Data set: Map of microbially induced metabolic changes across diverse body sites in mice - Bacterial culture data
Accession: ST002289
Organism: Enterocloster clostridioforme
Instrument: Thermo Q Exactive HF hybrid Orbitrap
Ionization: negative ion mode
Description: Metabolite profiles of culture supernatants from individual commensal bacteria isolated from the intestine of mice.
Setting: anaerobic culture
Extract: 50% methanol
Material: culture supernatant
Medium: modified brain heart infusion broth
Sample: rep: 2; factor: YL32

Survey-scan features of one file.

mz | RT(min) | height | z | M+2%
373.171 | 3.67 | 2.0e4 | - | -
257.030 | 3.67 | 1.6e4 | - | -
422.116 | 3.67 | 1.2e4 | - | -
235.048 | 3.67 | 1.2e4 | - | -
139.051 | 3.67 | 1.1e4 | - | -
94.004 | 3.68 | 7.7e4 | - | -
399.150 | 3.68 | 3.6e4 | 1 | -
221.053 | 3.68 | 2.6e4 | - | -
200.069 | 3.68 | 2.1e4 | - | -
241.079 | 3.68 | 1.9e4 | - | -
306.069 | 3.70 | 3.0e4 | - | -
284.087 | 3.70 | 2.8e4 | 1 | -
298.996 | 3.70 | 2.7e4 | - | -
155.082 | 3.70 | 2.6e4 | - | -
138.055 | 3.70 | 1.4e4 | - | -
283.032 | 3.70 | 1.2e4 | - | -
236.092 | 3.71 | 7.5e4 | 1 | -
61.988 | 3.71 | 7.3e4 | - | -
231.043 | 3.71 | 2.2e4 | - | -
311.085 | 3.71 | 2.0e4 | - | -
118.926 | 3.71 | 1.8e4 | - | -
269.113 | 3.71 | 9.8e3 | - | -
333.119 | 3.71 | 9.7e3 | - | -
421.132 | 3.71 | 9.7e3 | - | -
245.092 | 3.71 | 9.3e3 | - | -
158.900 | 3.72 | 6.4e4 | - | -
155.034 | 3.72 | 6.1e4 | 1 | -
196.072 | 3.72 | 1.4e4 | - | -
398.101 | 3.72 | 1.1e4 | - | -
111.045 | 3.72 | 1.0e4 | - | -
321.108 | 3.73 | 9.8e3 | - | -
306.093 | 3.74 | 5.4e4 | - | -
119.036 | 3.74 | 1.8e4 | - | -
367.149 | 3.77 | 1.3e4 | - | -
258.090 | 3.77 | 1.0e4 | - | -
222.810 | 3.78 | 7.4e4 | - | -
116.035 | 3.78 | 4.7e4 | - | -
176.874 | 3.78 | 3.8e4 | - | -
191.055 | 3.78 | 1.0e4 | - | -
337.204 | 3.79 | 9.7e3 | - | -
292.923 | 3.79 | 9.4e3 | - | -
267.856 | 3.81 | 3.7e4 | - | -
215.103 | 3.82 | 4.8e4 | 1 | -
113.024 | 3.82 | 4.2e4 | - | -
231.076 | 3.82 | 3.0e4 | 1 | -
285.054 | 3.82 | 1.6e4 | - | -
227.139 | 3.82 | 9.8e3 | - | -
171.040 | 3.82 | 9.7e3 | - | -
143.034 | 3.83 | 6.2e4 | - | -
249.807 | 3.83 | 2.6e4 | - | -
157.013 | 3.83 | 2.4e4 | - | -
93.009 | 3.84 | 6.4e4 | - | -
157.871 | 3.84 | 3.0e4 | - | -
151.947 | 3.84 | 1.2e4 | - | -
309.173 | 3.86 | 1.9e4 | - | -
224.936 | 3.86 | 1.3e4 | - | -
198.076 | 3.86 | 1.0e4 | - | -
161.045 | 3.87 | 8.1e4 | - | -
129.016 | 3.87 | 4.0e4 | - | -
230.066 | 3.87 | 2.8e4 | - | -
225.914 | 3.87 | 2.7e4 | - | -
269.853 | 3.87 | 2.1e4 | - | -
148.007 | 3.87 | 1.9e4 | - | -
226.829 | 3.87 | 1.8e4 | - | -
227.959 | 3.87 | 1.1e4 | - | -
311.102 | 3.87 | 1.0e4 | - | -
321.209 | 3.87 | 9.5e3 | - | -
257.818 | 3.87 | 9.3e3 | - | -
290.862 | 3.88 | 4.3e4 | - | -
270.941 | 3.88 | 3.7e4 | - | -
157.870 | 3.88 | 2.5e4 | - | -
147.029 | 3.88 | 1.2e4 | - | -
278.087 | 3.88 | 1.1e4 | - | -
353.199 | 3.88 | 9.5e3 | - | -
312.191 | 3.89 | 5.4e4 | 1 | -
229.047 | 3.89 | 5.0e4 | - | -
193.071 | 3.89 | 3.4e4 | - | -
138.019 | 3.89 | 3.2e4 | - | -
297.934 | 3.89 | 1.4e4 | - | -
299.033 | 3.90 | 1.7e4 | - | -
292.859 | 3.90 | 1.3e4 | - | -
156.066 | 3.92 | 3.2e4 | - | -
283.102 | 3.92 | 2.8e4 | - | -
325.118 | 3.92 | 2.8e4 | - | -
89.008 | 3.92 | 2.1e4 | - | -
256.093 | 3.93 | 7.0e4 | 1 | -
155.906 | 3.93 | 5.9e4 | - | -
183.847 | 3.93 | 5.5e4 | - | -
249.807 | 3.93 | 4.1e4 | - | -
245.817 | 3.93 | 3.9e4 | - | -
313.868 | 3.93 | 3.8e4 | - | -
293.178 | 3.93 | 3.5e4 | - | -
182.873 | 3.93 | 3.3e4 | - | -
186.903 | 3.93 | 3.0e4 | - | -
185.844 | 3.93 | 2.7e4 | - | -
208.851 | 3.93 | 2.4e4 | - | -
97.968 | 3.93 | 2.0e4 | - | -
265.828 | 3.93 | 1.5e4 | - | -
218.854 | 3.93 | 1.4e4 | - | -
258.923 | 3.93 | 1.3e4 | - | -
